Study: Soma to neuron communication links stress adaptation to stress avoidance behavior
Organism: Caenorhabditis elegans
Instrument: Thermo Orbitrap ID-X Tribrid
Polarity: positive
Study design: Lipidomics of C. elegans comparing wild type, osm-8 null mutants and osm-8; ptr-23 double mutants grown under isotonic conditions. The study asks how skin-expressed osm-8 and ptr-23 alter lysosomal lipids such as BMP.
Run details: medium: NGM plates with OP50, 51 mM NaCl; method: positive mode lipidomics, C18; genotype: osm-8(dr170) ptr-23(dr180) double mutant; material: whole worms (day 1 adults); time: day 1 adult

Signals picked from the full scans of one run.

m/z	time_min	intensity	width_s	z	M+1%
877.7364	17.91	4.3e5	9	1	58
810.6808	17.91	4.1e5	6	-	-
873.7501	17.91	3.2e5	6	-	-
811.6012	17.91	1.5e5	6	-	-
844.6784	17.96	7.2e5	9	1	58
867.6919	17.96	5.1e5	9	1	53
814.6319	17.96	3.5e5	9	1	52
818.6630	17.96	3.1e5	8	1	54
306.1910	17.96	3.0e5	157	-	-
346.2223	17.99	5.0e5	175	1	20
364.2329	17.99	5.0e5	184	-	-
350.2172	17.99	4.0e5	181	1	17
593.5978	17.99	3.5e5	6	-	-
302.1961	17.99	2.6e5	155	-	-
402.2485	17.99	2.2e5	213	-	-
290.1961	17.99	1.8e5	169	-	-
294.1910	17.99	1.7e5	180	-	-
680.7024	17.99	1.7e5	6	-	-
421.2544	17.99	1.5e5	96	-	-
860.7178	18.01	1.4e6	6	1	54
882.6991	18.01	3.2e5	6	-	-
776.6163	18.01	1.7e5	6	-	-
773.6518	18.04	2.2e5	11	-	-
734.6292	18.09	9.1e5	6	1	45
622.6132	18.09	6.5e5	8	-	-
568.5661	18.12	3.9e5	9	1	39
727.5657	18.14	1.5e6	6	1	58
640.5874	18.14	1.5e6	8	1	38
785.6187	18.14	1.3e6	8	1	49
756.6131	18.14	8.8e5	6	1	55
770.6082	18.14	7.2e5	6	-	-
645.5427	18.14	4.0e5	8	1	27
814.6706	18.14	3.5e5	8	1	68
784.6445	18.14	2.6e5	6	-	-
668.6189	18.14	2.3e5	6	-	-
684.6497	18.17	1.8e6	8	-	-
840.7645	18.17	9.8e5	5	-	-
811.7131	18.17	4.4e5	6	-	-
632.5951	18.17	3.5e5	6	-	-
600.5561	18.19	1.8e6	6	1	39
842.7075	18.19	1.5e6	6	-	-
696.6138	18.19	1.4e6	6	1	49
775.6421	18.19	9.8e5	6	1	49
694.5978	18.19	8.0e5	8	1	45
796.7022	18.19	5.5e5	6	-	-
854.7801	18.19	4.6e5	6	-	-
334.2223	18.19	3.4e5	174	-	-
824.6136	18.19	3.1e5	6	-	-
388.2329	18.19	2.0e5	177	-	-
330.2274	18.19	1.7e5	204	-	-
362.2536	18.19	1.6e5	241	-	-
614.5718	18.22	8.1e5	6	1	41
619.5269	18.22	6.0e5	6	-	-
579.5342	18.22	4.9e5	5	-	-
408.2590	18.22	4.5e5	177	1	21
390.2485	18.22	3.9e5	189	1	31
352.2329	18.22	3.4e5	183	-	-
464.2852	18.22	3.2e5	186	-	-
348.2380	18.22	3.1e5	154	-	-
422.2747	18.22	2.7e5	181	-	-
444.2954	18.22	2.4e5	207	-	-
430.2798	18.22	2.2e5	87	-	-
476.2852	18.22	2.0e5	199	-	-
404.2278	18.22	2.0e5	175	-	-
450.2696	18.22	1.8e5	277	-	-
436.2903	18.22	1.6e5	15	-	-
448.2903	18.24	6.1e5	216	-	-
388.2693	18.24	5.6e5	62	1	14
404.2641	18.24	5.3e5	212	1	22
714.6240	18.24	5.3e5	14	1	42
420.2591	18.24	4.7e5	177	-	-
432.2954	18.24	4.5e5	62	1	26
392.2643	18.24	4.5e5	184	-	-
446.3111	18.24	4.2e5	26	1	26
374.2536	18.24	3.9e5	137	-	-
418.2798	18.24	3.9e5	15	1	26
450.3059	18.24	3.7e5	35	1	24
360.2380	18.24	3.4e5	189	-	-
434.2747	18.24	3.2e5	158	-	-
376.2691	18.24	3.0e5	11	-	-
478.3009	18.24	2.8e5	195	-	-
506.3321	18.24	2.8e5	207	-	-
490.3373	18.24	2.7e5	35	-	-
446.2746	18.24	2.6e5	198	-	-
504.3529	18.24	2.5e5	11	-	-
390.2849	18.24	2.4e5	12	-	-
490.3008	18.24	2.4e5	21	-	-
460.2903	18.24	2.4e5	193	-	-
416.2642	18.24	2.3e5	67	-	-
434.3110	18.24	2.3e5	18	-	-
493.4080	18.24	2.2e5	18	-	-
378.2485	18.24	2.1e5	192	-	-
454.2646	18.24	1.9e5	20	-	-
372.2380	18.24	1.9e5	99	-	-
472.2902	18.24	1.9e5	11	-	-
368.2278	18.24	1.6e5	143	-	-
458.3474	18.24	1.6e5	29	-	-
394.2433	18.24	1.6e5	172	-	-
332.2431	18.24	1.6e5	192	-	-
532.3475	18.24	1.6e5	24	-	-
753.7437	18.27	1.6e6	5	1	62
859.7254	18.27	1.5e6	8	1	56
709.7176	18.27	9.5e5	5	-	-
647.4226	18.27	8.7e5	8	1	45
647.4870	18.27	7.3e5	8	-	-
817.7153	18.27	4.2e5	8	1	49
332.2067	18.27	3.2e5	196	-	-
438.2695	18.27	2.1e5	131	-	-
466.3008	18.27	2.0e5	192	-	-
474.3059	18.27	1.9e5	35	-	-
504.3165	18.27	1.8e5	219	-	-
386.2900	18.27	1.7e5	18	-	-
358.2224	18.27	1.6e5	146	-	-
1304.2398	18.29	1.4e6	6	1	120
710.6764	18.29	9.0e5	6	1	65
604.6023	18.29	8.6e5	6	1	45
1326.2220	18.29	6.5e5	6	1	98
655.6434	18.29	3.7e5	8	-	-
716.6403	18.29	3.2e5	6	-	-
644.5946	18.29	2.3e5	6	-	-
482.2957	18.29	1.6e5	183	-	-
742.6918	18.32	1.2e6	6	1	48
809.4833	18.32	1.1e6	8	1	50
768.7069	18.32	8.9e5	6	1	55
740.6756	18.32	8.5e5	9	-	-
812.7698	18.32	5.9e5	6	1	59
783.7180	18.32	5.7e5	6	1	48
747.6473	18.32	4.6e5	5	-	-
732.6130	18.32	4.5e5	9	1	48
697.5975	18.32	2.5e5	6	-	-
760.6441	18.32	2.4e5	8	1	70
679.5870	18.32	2.4e5	6	-	-
826.7854	18.32	2.2e5	6	-	-
742.6562	18.32	2.1e5	14	1	57
719.5791	18.34	1.7e5	15	-	-
720.6132	18.37	1.7e6	6	1	48
748.6452	18.37	8.9e5	6	1	52
706.6314	18.37	3.9e5	6	-	-
865.6922	18.37	2.3e5	6	-	-
829.7153	18.39	1.1e6	9	1	57
828.6476	18.42	2.7e5	8	1	56
874.7325	18.45	4.1e5	6	-	-
682.5977	18.47	1.0e6	8	1	44
710.6292	18.47	5.5e5	6	-	-
567.5709	18.50	3.9e5	6	-	-
656.5822	18.50	3.2e5	6	-	-
666.6029	18.50	3.0e5	8	1	51
624.5926	18.52	2.4e5	6	-	-
878.6629	18.55	4.0e5	6	1	62
684.6288	18.55	2.8e5	6	-	-
891.7517	18.55	2.4e5	9	1	64
699.5530	18.57	1.0e6	6	1	45
720.6133	18.57	1.0e6	8	1	53
764.6758	18.57	8.7e5	5	-	-
688.6210	18.57	8.3e5	6	1	53
746.6290	18.57	6.0e5	6	1	47
812.6547	18.57	4.7e5	6	1	57
753.7439	18.57	4.3e5	6	-	-
735.6242	18.57	4.1e5	8	-	-
778.6915	18.57	3.8e5	5	1	48
758.6290	18.57	3.4e5	11	1	45
840.6861	18.57	2.6e5	6	1	61
774.6599	18.57	2.0e5	5	-	-
770.6291	18.57	1.6e5	8	-	-
826.7489	18.60	1.4e6	6	1	55
761.6254	18.60	6.5e5	6	-	-
840.7643	18.60	5.5e5	5	-	-
858.6940	18.60	1.8e5	11	1	56
698.6653	18.62	1.3e6	8	1	47
797.6971	18.62	8.3e5	6	1	46
856.7230	18.62	7.6e5	6	1	48
624.6286	18.65	1.2e6	6	-	-
710.6298	18.65	4.0e5	6	-	-
683.6011	18.65	3.5e5	6	-	-
654.6394	18.67	7.6e5	5	1	41
843.7306	18.67	4.0e5	9	1	62
688.6210	18.72	1.5e6	8	1	51
711.6971	18.72	8.7e5	11	1	41
872.6758	18.72	4.8e5	6	1	66
839.6876	18.72	1.8e5	9	-	-
618.6180	18.75	1.5e6	6	1	45
658.6107	18.75	1.1e6	6	1	47
723.7334	18.75	9.5e5	6	1	49
936.7070	18.75	5.2e5	6	1	61
681.6865	18.75	4.8e5	6	-	-
694.6818	18.75	4.7e5	6	-	-
753.7439	18.75	4.7e5	6	1	53
737.7490	18.75	3.8e5	6	1	53
414.2695	18.75	1.8e5	102	-	-
831.7313	18.75	1.5e5	9	1	65
756.6708	18.78	6.2e5	6	1	49
816.6473	18.78	5.9e5	9	1	55
784.7022	18.78	4.7e5	6	-	-
670.5979	18.78	4.6e5	5	-	-
784.6447	18.78	2.8e5	14	1	49
698.6292	18.78	2.0e5	5	-	-
720.6469	18.80	3.6e5	6	-	-
892.6787	18.80	2.1e5	5	-	-
743.7234	18.80	1.9e5	6	-	-
713.5687	18.83	7.2e5	6	1	59
778.6915	18.83	6.1e5	6	1	54
1030.7830	18.83	5.5e5	8	1	73
749.6392	18.83	4.5e5	6	-	-
1004.7674	18.83	3.8e5	6	1	79
682.5976	18.85	9.2e5	8	1	44
860.6756	18.85	4.7e5	8	-	-
888.7480	18.85	2.6e5	6	-	-
698.6444	18.88	1.3e6	6	1	51
639.6028	18.88	9.6e5	6	1	43
726.6755	18.88	7.9e5	6	1	54
768.7223	18.88	4.3e5	6	-	-
739.6712	18.88	2.9e5	6	1	66
683.6738	18.88	2.6e5	9	-	-
703.5996	18.88	1.8e5	6	-	-
640.6237	18.88	1.7e5	6	-	-
603.5320	18.90	9.5e5	6	-	-
624.5923	18.90	4.1e5	6	-	-
697.6166	18.93	4.1e5	9	-	-
772.6445	18.93	3.9e5	14	1	57
800.6761	18.93	2.0e5	11	1	62
638.6083	18.93	1.7e5	11	-	-
886.6913	18.95	1.0e6	6	1	64
914.7227	18.95	3.9e5	6	-	-
798.7177	18.95	3.5e5	6	-	-
662.6442	18.98	1.1e6	6	1	50
702.6367	18.98	5.8e5	5	-	-
990.7542	19.00	1.1e6	5	-	-
650.6444	19.00	1.1e6	6	-	-
830.6628	19.00	2.8e5	9	1	49
848.6757	19.00	2.7e5	8	1	64
750.6603	19.03	1.3e6	8	1	56
712.6809	19.03	1.0e6	8	-	-
700.6234	19.03	7.6e5	6	1	53
1018.7828	19.03	5.8e5	8	1	71
792.7071	19.03	4.1e5	8	1	58
912.7643	19.03	1.8e5	8	1	63
874.7486	19.03	1.5e5	44	-	-
825.6862	19.06	1.6e6	6	1	64
838.6813	19.06	5.4e5	6	1	61
802.6103	19.06	3.9e5	6	1	60
912.7069	19.06	3.3e5	11	1	60
762.6605	19.08	6.0e5	12	1	57
688.6233	19.08	4.5e5	5	-	-
770.7225	19.08	3.6e5	5	-	-
739.5841	19.08	1.9e5	12	-	-
724.6451	19.11	1.2e6	6	1	50
874.6912	19.11	5.5e5	15	1	71
753.6963	19.11	4.4e5	6	-	-
798.7541	19.11	4.0e5	6	1	58
766.6915	19.11	3.5e5	8	-	-
701.5688	19.11	2.2e5	11	-	-
737.6392	19.11	1.7e5	6	-	-
662.6442	19.13	1.8e6	8	1	46
647.5582	19.13	1.4e6	6	1	47
670.6343	19.13	1.1e6	6	1	47
668.6186	19.13	2.4e5	11	-	-
836.6758	19.13	2.2e5	14	1	61
650.6444	19.16	1.8e6	6	1	46
628.5872	19.16	7.5e5	6	-	-
702.6366	19.16	6.4e5	6	1	48
760.6444	19.16	6.3e5	17	1	50
812.6542	19.16	6.1e5	6	1	60
725.7126	19.16	4.3e5	11	-	-
864.7647	19.16	3.2e5	9	1	62
767.7594	19.16	2.7e5	11	-	-
810.6596	19.16	2.4e5	8	1	67
712.6808	19.18	1.3e6	6	1	51
674.6446	19.18	2.6e5	6	-	-
596.5975	19.18	2.4e5	8	-	-
702.6756	19.18	1.9e5	6	-	-
856.6787	19.21	3.6e5	8	1	60
626.6079	19.21	3.5e5	11	-	-
926.7803	19.21	2.1e5	9	-	-
750.6598	19.23	1.7e6	8	1	52
862.6914	19.23	5.7e5	8	1	59
727.5844	19.23	3.6e5	8	1	71
891.7259	19.23	1.9e5	6	-	-
792.7073	19.26	3.6e5	8	1	60
938.7225	19.28	1.6e6	8	1	63
966.7505	19.28	5.6e5	12	1	70
956.7672	19.28	2.0e5	8	1	65
798.6603	19.31	5.3e5	9	1	55
753.5996	19.31	4.9e5	6	-	-
818.7229	19.31	4.0e5	6	1	46
789.6724	19.31	3.1e5	8	-	-
900.7645	19.31	2.1e5	15	-	-
784.7176	19.33	1.3e6	6	1	62
719.5945	19.33	8.1e5	6	-	-
756.6685	19.33	5.1e5	6	-	-
698.6312	19.33	3.0e5	5	-	-
739.6640	19.33	2.7e5	9	-	-
726.6599	19.33	1.7e5	8	-	-
710.6290	19.36	1.1e6	15	1	53
676.6596	19.36	8.9e5	5	-	-
824.6758	19.36	8.5e5	8	1	60
992.7699	19.36	6.0e5	6	1	60
852.7073	19.36	2.8e5	6	1	71
684.6136	19.36	1.7e5	9	-	-
812.7333	19.38	4.1e5	6	1	64
918.8112	19.38	4.0e5	8	1	67
1008.7990	19.38	4.0e5	8	1	68
928.7962	19.38	3.3e5	11	1	61
862.7485	19.38	2.5e5	17	1	78
940.7960	19.38	1.7e5	14	1	64
956.8275	19.38	1.5e5	11	-	-
774.6602	19.41	1.1e6	18	-	-
890.7800	19.41	7.8e5	9	1	79
786.6604	19.41	7.1e5	15	1	58
928.7381	19.41	6.1e5	9	1	72
792.7076	19.41	4.7e5	6	-	-
700.6599	19.41	3.8e5	9	1	46
926.7235	19.41	3.1e5	11	1	76
690.6759	19.41	2.0e5	6	-	-
870.6945	19.41	1.7e5	6	-	-
728.6906	19.41	1.5e5	12	-	-
868.7173	19.43	9.4e5	6	-	-
662.6445	19.43	3.9e5	8	-	-
855.7069	19.43	2.8e5	6	-	-
663.6483	19.43	2.8e5	5	-	-
732.7222	19.43	2.0e5	8	-	-
522.3271	19.43	1.8e5	227	-	-
896.7489	19.46	1.0e6	6	1	73
652.6599	19.46	7.5e5	6	-	-
850.6912	19.46	6.4e5	12	1	58
664.6239	19.46	4.5e5	6	1	56
416.3005	19.46	2.6e5	85	-	-
520.3477	19.46	2.2e5	101	-	-
1020.7977	19.46	1.9e5	9	1	78
780.7069	19.46	1.9e5	12	-	-
915.7832	19.46	1.9e5	11	-	-
1032.7985	19.49	9.7e5	6	1	83
692.6550	19.49	2.3e5	6	-	-
834.7178	19.49	2.0e5	11	-	-
964.7386	19.51	1.3e6	6	1	70
982.7828	19.51	3.2e5	14	1	51
726.6968	19.54	1.1e6	9	1	49
664.6602	19.54	9.5e5	6	1	56
844.6783	19.54	3.0e5	8	1	44
776.6764	19.56	1.1e6	8	-	-
813.6795	19.56	6.8e5	9	-	-
775.6635	19.56	5.9e5	18	-	-
753.5997	19.56	3.2e5	6	-	-
702.6392	19.56	2.3e5	6	-	-
764.6765	19.59	1.7e6	9	1	55
904.7957	19.59	6.0e5	20	1	70
806.7229	19.59	5.1e5	12	1	47
741.6000	19.59	4.3e5	11	1	48
698.6287	19.59	2.1e5	6	-	-
752.6759	19.61	1.4e6	8	1	56
726.6755	19.61	1.3e6	6	1	61
718.6705	19.61	1.1e6	6	1	57
754.7065	19.61	7.8e5	6	-	-
760.7172	19.61	6.1e5	6	-	-
888.7643	19.61	5.5e5	8	1	45
794.7230	19.61	4.4e5	6	1	55
650.6444	19.61	4.1e5	6	-	-
729.6000	19.61	3.0e5	8	-	-
805.6312	19.61	2.0e5	15	-	-
830.7121	19.61	1.5e5	8	-	-
800.6757	19.64	1.7e6	12	1	58
796.7534	19.64	5.0e5	6	-	-
968.8038	19.64	3.9e5	6	-	-
876.7069	19.66	1.8e6	11	1	58
996.7986	19.66	8.2e5	9	1	65
704.6912	19.69	1.4e6	6	1	50
746.7381	19.69	1.2e6	6	1	48
968.7694	19.69	1.1e6	6	1	71
626.6079	19.69	7.2e5	9	-	-
858.6940	19.69	6.2e5	8	1	55
760.7536	19.69	5.7e5	5	-	-
654.6395	19.69	5.3e5	8	-	-
696.6860	19.69	4.9e5	6	-	-
609.5815	19.69	4.6e5	9	-	-
945.6941	19.69	3.0e5	6	-	-
981.7654	19.69	1.8e5	6	-	-
927.7831	19.69	1.5e5	26	-	-
678.6764	19.71	5.6e5	9	-	-
679.6795	19.71	4.1e5	8	-	-
832.7385	19.74	1.7e6	6	1	64
767.6154	19.74	1.3e6	6	1	60
847.7574	19.74	5.6e5	6	-	-
804.6894	19.74	4.1e5	8	-	-
970.8177	19.74	4.0e5	11	-	-
893.7993	19.74	3.4e5	11	-	-
864.7642	19.74	3.1e5	14	1	72
1046.8134	19.74	1.9e5	9	-	-
930.7536	19.76	1.7e6	8	1	63
728.6548	19.76	6.2e5	6	-	-
876.7644	19.76	4.7e5	18	1	56
907.6778	19.76	4.1e5	9	1	70
866.7797	19.76	2.6e5	8	-	-
1022.8139	19.76	2.1e5	12	1	91
973.8042	19.76	2.0e5	8	-	-
831.6469	19.76	1.5e5	14	-	-
838.6913	19.79	1.7e6	6	1	61
864.7070	19.79	1.4e6	15	1	70
1010.8141	19.79	1.2e6	8	1	70
1016.8038	19.79	7.0e5	6	1	55
666.6757	19.79	5.3e5	6	1	45
712.6448	19.79	4.5e5	8	1	35
